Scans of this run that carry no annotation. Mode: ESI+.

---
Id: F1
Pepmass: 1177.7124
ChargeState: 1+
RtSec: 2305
ms2:
  723.5544: 4
  724.5637: 4
  884.6088: 18
  885.6099: 44
  886.6138: 100
  1133.7211: 13

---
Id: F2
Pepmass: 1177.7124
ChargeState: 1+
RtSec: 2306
ms2:
  884.7915: 14
  885.7444: 45
  886.7314: 100
  1133.9690: 3
  1159.8590: 6

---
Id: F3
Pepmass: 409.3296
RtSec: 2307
ms2:
  109.1038: 5
  111.1263: 4
  123.0793: 6
  125.0868: 10
  151.1404: 19
  165.0678: 4
  193.1945: 8
  207.2309: 5
  251.2065: 6
  343.3859: 5
  349.3086: 12
  351.2296: 8
  353.3339: 6
  363.2700: 4
  364.4223: 10
  373.4370: 23
  391.4023: 100
  392.4318: 8

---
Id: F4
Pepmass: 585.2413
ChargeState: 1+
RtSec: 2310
ms2:
  211.1166: 19
  339.9686: 18
  566.5772: 5
  568.1440: 100

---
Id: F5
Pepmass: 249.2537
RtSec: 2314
ms2:
  118.0822: 29
  132.0735: 100
  133.1071: 2

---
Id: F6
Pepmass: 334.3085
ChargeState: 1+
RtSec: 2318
ms2:
  99.0561: 6
  101.0625: 13
  110.0895: 21
  115.0208: 8
  122.0178: 6
  151.1583: 14
  154.0435: 7
  187.0572: 12
  194.0514: 6
  207.1171: 25
  215.1727: 9
  221.2372: 11
  232.0262: 26
  270.2618: 8
  292.1974: 9
  302.2528: 9
  316.3699: 100
  317.3947: 22

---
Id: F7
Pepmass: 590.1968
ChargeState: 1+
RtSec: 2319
ms2:
  229.2073: 4
  279.1370: 7
  346.3987: 4
  479.0698: 6
  505.7934: 12
  516.4548: 4
  527.2166: 5
  527.9974: 5
  530.0076: 17
  532.5161: 12
  544.7615: 4
  546.9562: 8
  553.5210: 7
  554.6791: 5
  571.7094: 18
  572.5677: 28
  573.5872: 100
  574.5728: 4

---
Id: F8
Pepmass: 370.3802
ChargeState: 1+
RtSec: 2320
ms2:
  106.0864: 2
  109.1012: 2
  114.0919: 2
  128.1077: 3
  149.0453: 4
  195.0354: 2
  277.0271: 3
  282.0536: 3
  325.3310: 5
  352.3578: 100

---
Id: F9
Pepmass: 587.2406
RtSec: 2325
ms2:
  211.1791: 18
  212.2271: 4
  213.2421: 7
  339.8520: 4
  341.0500: 5
  342.1259: 11
  568.1345: 7
  568.9229: 5
  570.1298: 100

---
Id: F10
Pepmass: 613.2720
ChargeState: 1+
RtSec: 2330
ms2:
  273.7428: 11
  287.2976: 12
  301.1625: 11
  355.2656: 19
  385.3877: 17
  417.3324: 10
  418.1118: 12
  421.2469: 11
  441.4846: 16
  493.2131: 12
  524.0568: 17
  553.2402: 42
  555.8207: 11
  561.6609: 10
  571.3527: 40
  595.5170: 100
  596.5503: 41
  605.5732: 14

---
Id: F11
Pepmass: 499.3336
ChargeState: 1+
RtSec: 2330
ms2:
  387.2087: 13
  443.2715: 100
  499.3337: 15

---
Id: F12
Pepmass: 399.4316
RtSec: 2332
ms2:
  101.1316: 3
  111.0493: 2
  129.0667: 11
  199.0875: 11
  225.1846: 2
  231.2357: 6
  255.1967: 60
  273.2194: 12
  299.2130: 100
  300.2217: 4
  301.3448: 2
  311.3736: 5
  325.2164: 3
  339.3944: 5
  340.2904: 2

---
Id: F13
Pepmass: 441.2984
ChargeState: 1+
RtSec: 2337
ms2:
  109.1061: 11
  165.0921: 13
  211.0944: 14
  253.1140: 13
  269.2654: 35
  283.3470: 11
  301.3593: 21
  315.2707: 90
  323.2798: 21
  329.4052: 15
  357.3607: 27
  381.2612: 25
  383.4673: 15
  385.4534: 59
  395.3775: 27
  398.0369: 14
  422.8252: 29
  424.4697: 100

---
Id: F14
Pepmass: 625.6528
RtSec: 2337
ms2:
  90.0036: 3
  113.0014: 3
  114.0579: 2
  142.0455: 3
  209.8181: 3
  274.2392: 3
  312.3262: 50
  313.3297: 100
  314.3329: 47
  362.0092: 3
  363.0954: 3
  410.0163: 3
  473.3482: 3
  535.6064: 4

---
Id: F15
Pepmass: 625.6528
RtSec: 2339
ms2:
  312.3416: 46
  313.2925: 100
  314.3183: 54

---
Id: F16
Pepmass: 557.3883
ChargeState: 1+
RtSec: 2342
ms2:
  189.0789: 6
  286.1100: 6
  293.1764: 6
  339.1732: 5
  427.3375: 7
  437.0300: 7
  440.3892: 7
  456.4650: 6
  459.5176: 8
  484.5789: 6
  497.1990: 12
  499.5165: 9
  512.5166: 13
  525.3378: 5
  539.5226: 100
  540.4733: 83
  546.1543: 14
  549.2772: 20

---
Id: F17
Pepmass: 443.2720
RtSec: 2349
ms2:
  331.1462: 13
  387.2087: 64
  443.2714: 100

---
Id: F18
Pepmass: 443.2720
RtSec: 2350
ms2:
  197.0702: 2
  221.2292: 2
  233.2025: 2
  257.2869: 3
  317.3890: 3
  331.2463: 5
  361.3198: 3
  383.2883: 5
  385.4017: 3
  386.4308: 2
  387.2419: 100
  388.2821: 11
  400.1477: 2
  425.3651: 17
  426.4545: 5

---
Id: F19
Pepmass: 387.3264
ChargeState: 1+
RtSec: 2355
ms2:
  172.9967: 20
  175.1131: 4
  201.0794: 100
  202.1003: 3
  217.1454: 6
  219.1152: 11
  243.2227: 4
  283.2158: 3
  295.2322: 2
  303.3217: 2
  329.1455: 5
  331.1796: 20
  332.2148: 6
  352.3643: 35
  369.2022: 18
  370.3444: 46

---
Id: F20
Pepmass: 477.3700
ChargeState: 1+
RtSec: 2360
ms2:
  102.1087: 4
  173.1168: 4
  239.0977: 4
  318.2833: 4
  329.6816: 5
  365.4229: 5
  390.3781: 6
  417.2264: 13
  418.4438: 4
  419.4290: 17
  421.3639: 14
  432.3782: 15
  441.5294: 12
  446.7337: 4
  449.4430: 8
  453.4290: 4
  459.4001: 100
  460.4143: 32

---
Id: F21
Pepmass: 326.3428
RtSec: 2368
ms2:
  99.0263: 6
  127.0362: 7
  143.1475: 6
  167.1848: 5
  171.2006: 6
  175.1122: 23
  185.1104: 7
  214.2420: 8
  227.2596: 5
  228.2540: 11
  242.3035: 9
  251.0399: 100
  255.2602: 5
  270.2727: 13
  280.0123: 5
  284.2933: 11
  298.1984: 11
  309.3518: 30

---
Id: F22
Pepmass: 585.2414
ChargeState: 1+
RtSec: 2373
ms2:
  211.1752: 44
  211.7954: 3
  299.3406: 8
  340.0920: 24
  472.5000: 4
  475.4390: 4
  479.4488: 3
  485.5828: 3
  500.5386: 5
  522.6307: 4
  527.6237: 3
  536.3991: 3
  547.8754: 3
  549.5401: 3
  566.6995: 13
  567.7466: 77
  568.4166: 100
  576.6556: 3

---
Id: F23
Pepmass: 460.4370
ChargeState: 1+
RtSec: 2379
ms2:
  97.1358: 4
  111.0874: 4
  113.0525: 28
  131.0114: 100
  339.1897: 4
  375.4277: 6
  386.4028: 6
  387.3909: 4
  394.4597: 7
  400.3064: 7
  402.3615: 6
  404.3973: 21
  414.4717: 6
  419.4747: 4
  425.3086: 8
  433.2741: 4
  442.4441: 34
  443.4294: 23

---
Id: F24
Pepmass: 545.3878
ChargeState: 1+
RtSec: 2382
ms2:
  181.0201: 7
  341.2175: 8
  358.1444: 10
  363.6815: 8
  374.4574: 7
  397.3455: 8
  415.0283: 8
  439.7526: 14
  459.9012: 9
  482.4226: 8
  485.4971: 20
  487.4415: 10
  497.5866: 7
  499.7692: 11
  500.3990: 44
  510.5441: 11
  527.5475: 100
  528.5147: 28

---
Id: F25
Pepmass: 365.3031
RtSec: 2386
ms2:
  97.1164: 20
  109.1168: 25
  121.1045: 18
  123.0989: 32
  125.1615: 43
  127.1182: 17
  165.1362: 41
  167.0647: 18
  179.1938: 37
  235.2439: 48
  253.2396: 52
  267.2642: 27
  291.2662: 22
  294.2204: 20
  295.3354: 34
  307.3587: 30
  329.3765: 100
  338.3450: 27

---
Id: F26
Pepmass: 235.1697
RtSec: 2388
ms2:
  80.9524: 6
  109.1460: 5
  118.1313: 100
  118.9345: 3
  123.0935: 2
  137.1003: 4
  149.1939: 4
  165.0360: 9
  177.1945: 3
  179.1845: 6
  193.1229: 12
  207.2088: 3
  212.1533: 5
  217.2309: 53

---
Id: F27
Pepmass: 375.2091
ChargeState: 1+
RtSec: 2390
ms2:
  263.0834: 18
  319.1461: 75
  375.2085: 100

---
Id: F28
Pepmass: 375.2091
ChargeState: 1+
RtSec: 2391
ms2:
  147.0918: 3
  179.0991: 2
  263.2032: 5
  289.8893: 3
  319.1920: 100
  320.2030: 12
  357.3961: 12
  358.2755: 2
  359.2437: 13

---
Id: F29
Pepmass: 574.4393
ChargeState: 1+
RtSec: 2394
ms2:
  292.1744: 24
  314.3566: 35
  384.0566: 31
  414.3533: 25
  487.6702: 50
  489.0165: 47
  514.4521: 43
  517.8082: 77
  518.6544: 69
  519.3486: 30
  522.1282: 34
  528.9777: 31
  529.6206: 26
  538.7708: 29
  546.1392: 42
  555.6620: 63
  556.5060: 100
  557.4565: 52

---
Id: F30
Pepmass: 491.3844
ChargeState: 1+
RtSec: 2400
ms2:
  121.1301: 4
  210.1863: 6
  251.2562: 4
  379.2804: 8
  391.3513: 8
  397.4748: 5
  403.7980: 7
  417.3726: 11
  418.2661: 4
  431.3805: 24
  433.4500: 20
  435.4034: 31
  445.5391: 14
  446.4849: 5
  455.4860: 6
  473.4533: 100
  474.5534: 11
  482.2314: 7

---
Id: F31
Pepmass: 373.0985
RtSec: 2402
ms2:
  266.9989: 4
  268.0010: 3
  268.9962: 14
  283.0511: 4
  283.2643: 5
  285.0103: 15
  286.0107: 8
  287.0070: 50
  301.0612: 3
  310.3475: 2
  336.7375: 2
  341.0320: 2
  352.3577: 2
  354.3742: 3
  357.0678: 100

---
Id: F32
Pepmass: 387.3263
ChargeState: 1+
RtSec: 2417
ms2:
  145.0552: 3
  149.0693: 2
  173.1421: 10
  177.0939: 2
  185.0742: 3
  201.0871: 100
  202.0759: 4
  217.2223: 4
  219.1724: 13
  243.2477: 7
  341.3745: 2
  351.4063: 2
  369.2553: 19
  370.2097: 4

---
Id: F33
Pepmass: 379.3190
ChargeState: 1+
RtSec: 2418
ms2:
  108.9746: 10
  123.1463: 11
  179.1852: 6
  193.1548: 9
  197.1708: 7
  235.2651: 8
  239.1965: 7
  249.3151: 9
  253.2381: 12
  267.2619: 6
  291.2448: 7
  295.2135: 12
  319.3721: 6
  323.3375: 8
  343.2840: 12
  361.3467: 100
  362.3549: 9
  371.1555: 7

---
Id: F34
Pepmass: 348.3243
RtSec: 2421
ms2:
  86.1014: 16
  152.0441: 10
  154.0067: 25
  166.1759: 23
  208.0883: 17
  218.2176: 18
  229.2058: 20
  230.1081: 10
  231.0084: 10
  245.1755: 28
  246.2642: 15
  285.1780: 14
  287.3431: 12
  293.3041: 12
  302.3222: 16
  313.3296: 11
  330.3885: 100
  340.3481: 30

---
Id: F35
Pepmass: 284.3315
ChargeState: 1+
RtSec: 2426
ms2:
  83.0493: 2
  89.0331: 4
  134.1207: 2
  139.1386: 4
  164.1673: 4
  168.1214: 2
  171.1256: 11
  182.1184: 4
  185.2283: 2
  198.1230: 2
  214.2210: 5
  222.9610: 3
  227.0963: 3
  241.1829: 2
  242.2367: 8
  266.2961: 61
  267.1733: 16
  284.3343: 100

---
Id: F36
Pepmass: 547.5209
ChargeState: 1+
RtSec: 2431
ms2:
  209.2456: 2
  210.1807: 100
  227.1950: 27
  512.6928: 3
  529.6277: 5
  530.6273: 65

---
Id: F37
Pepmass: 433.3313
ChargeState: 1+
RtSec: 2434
ms2:
  85.0595: 57
  99.1292: 20
  127.0299: 87
  141.0550: 90
  148.9450: 11
  166.9787: 8
  275.1067: 100
  287.0908: 2
  289.1036: 78
  293.1851: 95
  307.1994: 54
  321.0840: 5
  322.9885: 3
  415.4815: 10
  416.4653: 3

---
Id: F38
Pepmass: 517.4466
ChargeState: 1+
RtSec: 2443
ms2:
  251.2494: 2
  363.3083: 13
  405.3498: 100
  406.4269: 2
  445.4261: 6
  457.1965: 2
  461.3112: 6
  499.4615: 5
  502.4419: 12

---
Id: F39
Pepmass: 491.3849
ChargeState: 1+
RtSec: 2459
ms2:
  137.1772: 4
  178.9883: 4
  270.3102: 4
  295.2409: 4
  307.2808: 4
  327.3249: 7
  350.8470: 5
  357.3844: 4
  417.4268: 11
  431.4497: 13
  433.4051: 18
  434.5139: 5
  455.5369: 8
  470.9936: 5
  473.4895: 100
  474.4695: 10
  482.7789: 6
  483.5244: 3

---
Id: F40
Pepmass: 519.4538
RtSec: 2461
ms2:
  363.4249: 4
  365.4151: 11
  405.4095: 12
  406.3612: 60
  407.4036: 100
  408.1802: 3
  432.4424: 2
  446.4932: 4
  459.5211: 4
  463.4274: 2
  474.5271: 3
  477.6915: 4
  489.4948: 4
  501.4856: 21
  502.5196: 3
  503.4716: 3
  504.5902: 12
  510.5916: 4

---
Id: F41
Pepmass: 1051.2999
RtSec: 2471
ms2:
  367.3434: 13
  649.3387: 13
  693.5142: 20
  704.7576: 21
  714.7668: 25
  739.6694: 22
  766.6099: 25
  791.5341: 29
  845.7711: 20
  879.7070: 17
  906.7576: 27
  927.7040: 13
  949.0310: 19
  966.7117: 100
  969.7577: 30
  992.4436: 49
  1009.4972: 32
  1034.0234: 42

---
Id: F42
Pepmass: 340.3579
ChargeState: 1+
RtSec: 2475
ms2:
  77.9445: 5
  85.1184: 7
  136.0757: 7
  140.0447: 5
  193.1828: 5
  201.2241: 6
  223.2013: 9
  248.2625: 13
  254.2230: 7
  277.2324: 7
  281.0893: 10
  282.2038: 8
  284.8484: 11
  295.2675: 7
  298.2654: 8
  322.3551: 100
  331.9393: 12
  335.4149: 6

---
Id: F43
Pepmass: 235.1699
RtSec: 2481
ms2:
  118.1230: 100
  119.1582: 2
  121.0751: 2
  123.1483: 4
  125.1579: 3
  135.1455: 3
  151.0582: 6
  157.1487: 4
  165.1054: 2
  177.0733: 5
  179.0980: 18
  193.0821: 9
  203.0763: 5
  207.2099: 5
  217.0943: 20
  218.2365: 7

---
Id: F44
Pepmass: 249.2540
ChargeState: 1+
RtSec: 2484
ms2:
  118.1490: 27
  132.0884: 100
  161.1096: 3
  189.1444: 2

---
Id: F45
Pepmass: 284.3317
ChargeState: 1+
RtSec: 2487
ms2:
  84.1067: 9
  90.0898: 6
  100.1165: 9
  111.1036: 10
  121.0912: 8
  137.0656: 11
  180.1938: 8
  197.1080: 8
  199.1874: 19
  200.2482: 18
  224.2433: 26
  225.1004: 19
  227.2774: 28
  231.2623: 14
  239.2772: 29
  252.0637: 13
  266.3105: 91
  267.2807: 100

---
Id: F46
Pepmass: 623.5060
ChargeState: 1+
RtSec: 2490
ms2:
  181.0365: 11
  253.2030: 9
  283.2549: 9
  313.3349: 15
  462.3215: 11
  463.5099: 9
  500.6945: 23
  507.2892: 30
  533.5977: 13
  539.4756: 14
  547.4214: 11
  563.5668: 19
  565.5850: 27
  589.3028: 9
  605.5032: 100
  606.4685: 35
  607.5114: 19
  615.2554: 13

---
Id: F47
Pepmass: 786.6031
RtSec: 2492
ms2:
  183.9603: 100
  208.0002: 4
  295.6869: 6
  442.4615: 3
  601.7087: 29
  629.4784: 3
  645.6266: 7
  650.6490: 3
  663.6426: 3
  701.3071: 5
  702.5280: 3
  726.8829: 10
  727.7078: 3
  736.5447: 5
  751.7286: 4
  753.5236: 4
  768.5800: 16
  769.9564: 6

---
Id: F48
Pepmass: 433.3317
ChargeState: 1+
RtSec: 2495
ms2:
  85.0745: 47
  99.0712: 18
  127.0266: 73
  141.0583: 84
  148.9479: 9
  167.0162: 2
  273.7203: 2
  275.1271: 82
  289.1107: 100
  293.1502: 30
  307.2286: 31
  415.5045: 4

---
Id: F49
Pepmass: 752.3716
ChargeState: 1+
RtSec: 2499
ms2:
  184.0615: 90
  358.3779: 26
  392.4308: 52
  425.4713: 26
  502.5856: 47
  567.7040: 33
  665.5770: 67
  668.2847: 27
  693.6380: 100
  701.7309: 32
  708.4327: 30
  709.0673: 34
  716.7230: 30
  717.6339: 25
  733.6785: 25
  735.3950: 100
  736.8703: 28
  744.0831: 26

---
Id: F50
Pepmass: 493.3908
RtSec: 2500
ms2:
  223.1202: 4
  233.2469: 4
  291.1048: 6
  307.1000: 4
  327.3345: 17
  349.2321: 92
  350.3670: 7
  351.3007: 4
  367.3394: 8
  405.3926: 12
  417.4897: 4
  433.4297: 32
  434.5065: 8
  437.4013: 4
  448.3736: 6
  451.3944: 8
  457.5567: 5
  475.4887: 100

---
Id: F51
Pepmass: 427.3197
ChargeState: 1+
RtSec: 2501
ms2:
  111.1461: 11
  129.0897: 13
  143.0808: 5
  185.1258: 15
  217.1343: 24
  269.2202: 100
  287.2661: 17
  297.3064: 6
  307.3523: 46
  315.2972: 27
  327.2010: 5
  367.2808: 11
  369.3071: 14
  371.3878: 7
  382.4496: 6
  391.4699: 5
  409.4063: 50
  410.4130: 14

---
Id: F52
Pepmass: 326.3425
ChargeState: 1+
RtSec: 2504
ms2:
  109.1163: 7
  127.1114: 19
  141.1472: 7
  142.0847: 9
  199.1829: 20
  199.8059: 10
  231.1392: 14
  238.2667: 10
  251.0553: 100
  263.0887: 11
  266.1237: 27
  267.1790: 12
  271.2515: 8
  280.2202: 14
  284.2809: 7
  308.2568: 83
  309.2008: 41
  318.3816: 15

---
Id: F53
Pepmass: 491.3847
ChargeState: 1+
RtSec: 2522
ms2:
  123.1094: 32
  191.1799: 21
  270.3288: 65
  285.2228: 19
  330.4093: 18
  389.4197: 24
  403.4347: 25
  417.3896: 21
  431.4582: 100
  445.7851: 16
  446.4160: 98
  447.4330: 24
  448.7370: 25
  455.4607: 26
  472.8363: 48
  474.4782: 43
  483.3240: 33
  484.0340: 15

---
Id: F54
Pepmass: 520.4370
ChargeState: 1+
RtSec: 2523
ms2:
  183.2103: 3
  232.2653: 3
  296.3149: 3
  329.3102: 6
  352.3888: 3
  356.8954: 3
  362.3512: 5
  400.4889: 4
  406.6927: 5
  435.4805: 3
  444.3791: 3
  460.4882: 3
  479.7994: 3
  485.4704: 10
  490.3130: 5
  502.6115: 53
  503.4060: 100
  511.5651: 8

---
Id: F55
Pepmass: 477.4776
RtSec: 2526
ms2:
  102.0712: 5
  204.1899: 4
  207.1684: 4
  287.3367: 3
  331.3077: 3
  337.3628: 5
  370.9680: 3
  375.4374: 4
  403.4205: 6
  417.4457: 10
  419.4266: 7
  420.4789: 6
  431.6973: 3
  432.4630: 7
  433.5076: 6
  459.5110: 100
  460.4548: 17
  469.1411: 4

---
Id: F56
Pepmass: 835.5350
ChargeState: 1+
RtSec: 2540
ms2:
  184.1382: 3
  281.0866: 4
  356.1374: 5
  497.4543: 7
  506.3865: 4
  575.6735: 18
  581.3546: 9
  650.6774: 26
  652.6599: 5
  662.3429: 4
  673.7224: 4
  720.6921: 4
  747.7189: 10
  748.6421: 57
  749.6207: 5
  776.6419: 100
  780.6294: 4
  817.7396: 12

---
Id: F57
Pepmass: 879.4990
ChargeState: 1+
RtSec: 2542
ms2:
  286.9688: 100
  305.0156: 2
  435.1880: 3
  597.3082: 12
  615.4425: 3
  792.5522: 2
  861.7881: 5

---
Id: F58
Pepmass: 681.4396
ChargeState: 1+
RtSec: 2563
ms2:
  281.7282: 13
  306.2379: 12
  363.2403: 14
  526.3448: 20
  540.5554: 12
  558.6288: 12
  579.7902: 21
  594.6506: 13
  596.3874: 13
  605.6191: 18
  618.5452: 16
  621.6277: 19
  623.6631: 28
  663.5744: 100
  664.5361: 24
  665.2291: 13
  670.6192: 19
  673.4187: 22

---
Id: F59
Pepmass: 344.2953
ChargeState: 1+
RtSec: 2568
ms2:
  106.0879: 5
  109.1493: 8
  128.9825: 3
  202.1980: 2
  211.1162: 11
  241.2562: 19
  244.1029: 10
  254.2391: 100
  259.9889: 5
  280.1694: 4
  283.3484: 8
  297.0991: 5
  299.3050: 10
  311.3805: 6
  326.2863: 16
  327.2937: 78
  329.3441: 30
  330.3985: 3

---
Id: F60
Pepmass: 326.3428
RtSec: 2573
ms2:
  132.1310: 9
  150.0451: 5
  169.1416: 6
  175.0397: 5
  183.0759: 10
  200.9865: 7
  238.2276: 14
  241.1030: 11
  251.0709: 100
  262.3026: 6
  266.2605: 13
  267.2047: 15
  281.3481: 10
  293.1000: 7
  297.3038: 6
  298.2760: 6
  309.3371: 17
  318.8381: 7

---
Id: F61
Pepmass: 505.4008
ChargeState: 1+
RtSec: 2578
ms2:
  193.0686: 7
  235.1817: 6
  263.2628: 6
  377.4604: 10
  379.4198: 8
  386.4326: 7
  420.1528: 5
  427.4690: 7
  439.5037: 7
  445.5442: 11
  447.4126: 12
  449.5448: 6
  460.0497: 8
  461.3058: 12
  469.6738: 8
  487.5722: 100
  488.5579: 21
  496.9578: 23

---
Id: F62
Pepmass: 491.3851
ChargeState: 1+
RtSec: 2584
ms2:
  109.1284: 5
  137.1370: 4
  169.0695: 6
  304.3339: 4
  309.1772: 5
  332.0020: 5
  375.3822: 7
  403.3732: 10
  407.0394: 4
  417.2938: 8
  431.4534: 37
  433.1735: 18
  443.8242: 5
  446.4108: 33
  450.2865: 5
  473.4420: 100
  474.4366: 19
  482.9215: 12

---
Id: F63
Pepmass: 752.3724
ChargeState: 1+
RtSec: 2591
ms2:
  184.0372: 62
  299.2624: 12
  386.1624: 10
  392.3718: 8
  498.3941: 11
  554.4428: 19
  595.4565: 7
  611.6622: 9
  627.5733: 16
  628.7543: 8
  665.6487: 100
  678.7957: 15
  693.6522: 42
  694.5193: 16
  716.6907: 10
  720.5288: 10
  733.6889: 17
  734.6661: 19

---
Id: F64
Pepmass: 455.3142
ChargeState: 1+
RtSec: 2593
ms2:
  123.0584: 15
  172.0634: 11
  201.0313: 9
  251.2125: 11
  301.2240: 18
  305.8004: 9
  315.0930: 49
  329.3218: 46
  330.3207: 16
  355.2422: 10
  356.2948: 34
  381.3821: 10
  395.1634: 33
  397.4855: 9
  420.4265: 14
  436.7373: 41
  438.4837: 100
  447.0358: 33

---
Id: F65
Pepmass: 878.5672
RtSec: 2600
ms2:
  184.1334: 5
  286.9891: 100
  313.2131: 5
  444.9387: 4
  547.8248: 8
  596.5330: 7
  597.5587: 9
  600.7916: 5
  605.3740: 4
  628.3351: 4
  634.7714: 5
  679.6696: 8
  759.5396: 8
  791.6357: 8
  819.6700: 6
  834.6925: 4
  860.8099: 13
  861.7618: 7

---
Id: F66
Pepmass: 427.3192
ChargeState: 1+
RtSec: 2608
ms2:
  111.0160: 10
  129.0163: 16
  185.1094: 16
  203.1096: 7
  217.1121: 22
  259.2691: 9
  269.2211: 100
  287.2237: 37
  315.2805: 28
  343.2055: 4
  365.3750: 7
  369.1135: 8
  371.3069: 12
  381.7368: 4
  384.7824: 6
  391.4376: 10
  409.4354: 41
  418.7052: 7

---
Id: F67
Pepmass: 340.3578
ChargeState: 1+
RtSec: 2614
ms2:
  84.9876: 3
  112.0866: 3
  112.9021: 5
  179.0666: 4
  181.1192: 3
  191.0810: 7
  209.2084: 4
  211.1097: 4
  256.2530: 4
  262.1558: 5
  267.3143: 7
  280.2566: 17
  298.3437: 5
  304.3705: 10
  312.2942: 5
  322.2868: 57
  323.3548: 20
  340.3562: 100

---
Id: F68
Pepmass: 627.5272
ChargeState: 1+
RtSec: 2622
ms2:
  171.0135: 3
  203.2017: 5
  204.1218: 3
  247.3127: 3
  269.1954: 4
  270.2808: 8
  271.2144: 2
  288.3321: 2
  322.2599: 2
  339.2981: 51
  340.2977: 100
  341.3243: 78
  345.3142: 3
  394.3211: 3
  395.4551: 3
  542.5460: 2
  609.6450: 4
  610.6115: 3

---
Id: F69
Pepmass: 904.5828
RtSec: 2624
ms2:
  286.9811: 72
  291.3242: 17
  347.3186: 9
  455.4137: 11
  471.4221: 12
  501.3858: 9
  599.5912: 14
  626.6646: 13
  694.0967: 9
  719.8487: 16
  781.8289: 8
  784.7908: 17
  817.6177: 12
  819.7393: 19
  828.8458: 16
  845.8658: 25
  880.5413: 8
  887.1092: 100

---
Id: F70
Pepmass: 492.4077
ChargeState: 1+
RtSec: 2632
ms2:
  419.3548: 2
  437.3969: 4
  447.3959: 16
  448.4064: 100
  475.5519: 12

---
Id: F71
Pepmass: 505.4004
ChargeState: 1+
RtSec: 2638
ms2:
  193.1830: 5
  207.0072: 6
  251.1473: 14
  291.2506: 8
  377.3094: 5
  393.3176: 5
  427.4979: 5
  445.2885: 22
  447.3735: 39
  448.7065: 6
  475.4636: 9
  477.5063: 6
  486.5884: 9
  487.5369: 100
  488.3447: 42
  489.8877: 6
  496.8944: 6
  497.5512: 11

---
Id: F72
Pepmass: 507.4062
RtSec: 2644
ms2:
  122.9921: 4
  132.1695: 8
  193.1796: 6
  243.0368: 5
  253.0918: 4
  271.0967: 7
  291.0598: 5
  321.3654: 5
  374.1370: 3
  447.6525: 15
  448.4471: 10
  449.4363: 5
  451.4599: 4
  461.7103: 7
  489.4350: 100
  490.4551: 12
  495.4269: 5
  498.7964: 14

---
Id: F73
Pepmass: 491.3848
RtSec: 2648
ms2:
  123.1070: 4
  179.0946: 5
  305.2820: 4
  361.3816: 5
  377.3811: 8
  393.3020: 4
  396.2790: 4
  415.4825: 7
  431.5038: 18
  432.3578: 6
  435.4367: 5
  446.4889: 31
  449.7534: 6
  455.7881: 6
  459.2893: 5
  473.4902: 100
  474.5187: 11
  475.3891: 4

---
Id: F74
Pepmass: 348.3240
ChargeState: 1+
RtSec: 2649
ms2:
  113.1347: 11
  133.9332: 18
  136.1164: 6
  152.8884: 4
  154.1700: 10
  164.0797: 18
  177.1844: 9
  207.1354: 21
  230.1958: 8
  233.1691: 5
  267.1361: 14
  303.8472: 9
  305.0984: 4
  313.3424: 23
  320.3866: 4
  321.2740: 5
  330.3606: 100
  331.2080: 17

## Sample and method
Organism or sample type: Homo sapiens
Instrument: LTQ Orbitrap Velos
Preparation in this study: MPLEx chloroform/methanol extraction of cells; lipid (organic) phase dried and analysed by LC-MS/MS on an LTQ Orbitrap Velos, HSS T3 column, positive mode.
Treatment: mock infection (no virus)
Time: 12 h
Method: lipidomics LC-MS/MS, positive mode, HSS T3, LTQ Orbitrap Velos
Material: primary lung fibroblasts
Project: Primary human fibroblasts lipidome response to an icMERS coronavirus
